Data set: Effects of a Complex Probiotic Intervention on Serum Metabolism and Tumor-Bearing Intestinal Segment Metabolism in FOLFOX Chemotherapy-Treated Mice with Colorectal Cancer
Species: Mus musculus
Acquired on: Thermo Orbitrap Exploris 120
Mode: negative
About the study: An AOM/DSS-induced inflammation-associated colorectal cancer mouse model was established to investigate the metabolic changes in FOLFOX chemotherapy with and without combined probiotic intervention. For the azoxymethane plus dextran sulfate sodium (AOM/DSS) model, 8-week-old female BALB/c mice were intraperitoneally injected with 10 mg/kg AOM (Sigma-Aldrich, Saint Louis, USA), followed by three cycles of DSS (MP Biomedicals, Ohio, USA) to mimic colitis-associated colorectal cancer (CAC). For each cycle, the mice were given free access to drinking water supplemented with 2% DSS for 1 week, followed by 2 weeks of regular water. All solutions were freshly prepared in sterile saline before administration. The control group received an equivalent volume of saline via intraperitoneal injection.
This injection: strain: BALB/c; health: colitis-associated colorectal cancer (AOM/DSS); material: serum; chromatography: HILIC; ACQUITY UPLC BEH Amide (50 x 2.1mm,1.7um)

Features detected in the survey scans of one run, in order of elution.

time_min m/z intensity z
0.98 359.170 7.5e4 -
0.98 295.227 6.8e4 -
0.99 137.986 8.5e5 -
0.99 345.118 4.7e5 -
0.99 363.217 4.0e5 1
0.99 149.027 2.8e5 -
0.99 138.019 1.7e5 -
0.99 290.087 1.3e5 -
0.99 265.066 1.2e5 -
0.99 162.055 1.1e5 -
0.99 206.048 8.9e4 -
0.99 197.101 8.5e4 -
0.99 236.077 8.4e4 -
0.99 165.040 8.3e4 -
0.99 330.235 7.5e4 -
1.00 129.019 1.6e6 -
1.00 382.113 3.6e5 -
1.00 583.224 2.4e5 -
1.00 448.181 1.9e5 -
1.00 377.208 1.4e5 -
1.00 473.201 1.4e5 -
1.00 512.085 1.3e5 -
1.00 238.048 1.1e5 -
1.00 354.118 1.0e5 -
1.00 794.586 9.6e4 -
1.00 283.255 9.0e4 -
1.00 106.041 8.9e4 -
1.00 716.521 8.5e4 -
1.00 126.019 8.3e4 -
1.00 123.045 7.5e4 -
1.00 143.107 7.2e4 -
1.01 202.071 7.8e5 -
1.01 335.078 2.9e5 -
1.01 366.985 1.5e5 -
1.01 158.988 1.4e5 -
1.01 125.024 1.4e5 -
1.01 467.936 1.0e5 -
1.01 149.944 9.7e4 -
1.01 341.109 9.6e4 -
1.01 262.092 9.6e4 -
1.01 873.698 8.0e4 -
1.01 223.045 7.8e4 -
1.01 226.048 6.3e4 -
1.02 445.206 4.6e5 1
1.02 147.066 2.1e5 -
1.02 109.040 1.3e5 -
1.02 227.052 1.3e5 -
1.02 153.016 1.0e5 -
1.02 914.549 9.6e4 -
1.02 351.217 9.6e4 -
1.02 163.024 8.2e4 -
1.02 231.978 7.5e4 -
1.02 141.013 7.4e4 -
1.02 331.190 7.1e4 -
1.04 267.108 5.5e5 -
1.04 201.025 3.4e5 -
1.04 235.973 3.0e5 -
1.04 118.059 2.4e5 -
1.04 514.283 2.1e5 -
1.04 145.050 2.1e5 -
1.04 380.173 1.3e5 -
1.04 870.619 1.3e5 -
1.04 310.113 9.9e4 -
1.04 179.038 7.9e4 -
1.04 144.030 7.9e4 -
1.04 787.506 7.7e4 -
1.04 781.591 7.6e4 -
1.05 99.008 7.4e5 -
1.05 380.087 1.1e5 -
1.05 270.064 1.1e5 -
1.05 308.116 1.1e5 -
1.05 167.061 1.1e5 -
1.05 331.102 1.1e5 -
1.05 541.262 7.2e4 -
1.05 242.175 6.1e4 -
1.05 751.546 5.4e4 -
1.06 217.002 1.5e6 1
1.06 168.033 6.1e5 -
1.06 242.069 4.4e5 -
1.06 295.102 3.9e5 -
1.06 191.082 2.1e5 -
1.06 313.237 2.0e5 -
1.06 271.082 1.4e5 -
1.06 143.991 1.4e5 -
1.06 245.043 1.0e5 -
1.06 341.269 9.5e4 -
1.06 473.287 8.2e4 -
1.06 349.201 7.8e4 -
1.06 236.991 7.6e4 -
1.06 199.022 6.8e4 -
1.07 146.965 1.2e6 -
1.07 137.035 4.7e5 -
1.07 286.068 1.6e5 -
1.07 478.292 1.1e5 -
1.07 199.058 1.0e5 -
1.07 363.250 1.0e5 -
1.07 253.030 9.1e4 -
1.07 174.992 7.6e4 -
1.07 234.975 7.0e4 -
1.07 399.064 6.2e4 -
1.07 460.298 6.1e4 -
1.08 156.990 1.4e6 -
1.08 212.040 2.0e5 -
1.08 239.076 1.3e5 -
1.08 361.234 1.2e5 -
1.08 221.066 1.2e5 -
1.08 223.020 1.1e5 -
1.08 898.584 1.0e5 -
1.08 926.611 9.3e4 -
1.08 193.050 9.0e4 -
1.08 254.062 8.2e4 -
1.08 287.185 7.3e4 -
1.08 190.035 7.2e4 -
1.08 324.073 7.1e4 -
1.08 267.122 6.6e4 -
1.08 171.027 5.8e4 -
1.09 327.092 3.7e5 -
1.09 405.285 2.3e5 -
1.09 431.300 1.9e5 -
1.09 429.284 1.7e5 -
1.09 459.271 1.4e5 -
1.09 433.316 1.3e5 -
1.09 259.043 1.2e5 -
1.09 191.001 1.2e5 -
1.09 869.672 1.1e5 -
1.09 127.051 9.9e4 -
1.09 195.050 9.6e4 -
1.09 203.128 7.9e4 -
1.09 250.967 7.9e4 -
1.09 353.209 7.2e4 -
1.09 198.113 6.6e4 -
1.10 377.268 1.2e6 1
1.10 299.097 5.1e5 -
1.10 555.316 4.4e5 1
1.10 527.321 3.4e5 1
1.10 162.939 2.1e5 -
1.10 163.061 2.0e5 -
1.10 541.337 1.9e5 1
1.10 476.277 1.7e5 -
1.10 238.071 1.6e5 -
1.10 865.639 1.3e5 -
1.10 167.034 6.9e4 -
1.10 254.220 6.0e4 -
1.11 539.248 1.6e5 -
1.11 511.253 1.4e5 -
1.11 135.066 1.3e5 -
1.11 177.022 1.2e5 -
1.11 327.217 7.1e4 -
1.11 116.934 6.7e4 -
1.13 325.064 5.8e5 -
1.13 331.077 4.0e5 -
1.13 223.081 1.8e5 -
1.13 341.038 1.7e5 -
1.13 132.946 1.6e5 -
1.13 118.969 1.3e5 -
1.13 421.162 6.3e4 -
1.14 119.946 1.0e6 -
1.14 303.082 8.6e5 -
1.14 236.092 5.4e5 1
1.14 424.196 4.7e5 1
1.14 116.972 4.2e5 -
1.14 135.920 3.4e5 -
1.14 121.944 3.4e5 -
1.14 301.020 3.1e5 -
1.14 209.948 2.7e5 -
1.14 487.130 2.5e5 -
1.14 125.900 2.4e5 -
1.14 192.958 1.7e5 -
1.14 188.034 1.5e5 -
1.14 137.918 1.2e5 -
1.14 160.025 9.7e4 -
1.14 82.954 9.3e4 -
1.14 339.253 8.9e4 -
1.14 173.009 8.6e4 -
1.14 862.548 8.3e4 -
1.14 337.068 7.9e4 -
1.14 299.185 7.7e4 -
1.14 245.024 7.4e4 -
1.14 244.058 7.1e4 -
1.14 169.017 6.9e4 -
1.14 318.137 6.1e4 -
1.15 183.006 7.2e5 -
1.15 111.019 6.3e5 -
1.15 200.056 3.9e5 -
1.15 226.011 3.9e5 -
1.15 605.270 3.8e5 1
1.15 201.034 2.9e5 -
1.15 369.059 2.8e5 -
1.15 215.020 2.7e5 -
1.15 367.044 2.2e5 -
1.15 110.024 1.9e5 -
1.15 850.486 1.9e5 1
1.15 866.461 1.9e5 -
1.15 452.277 1.9e5 -
1.15 152.883 1.8e5 -
1.15 300.748 1.8e5 -
1.15 237.123 1.6e5 -
1.15 284.774 1.6e5 -
1.15 211.001 1.5e5 -
1.15 878.516 1.5e5 1
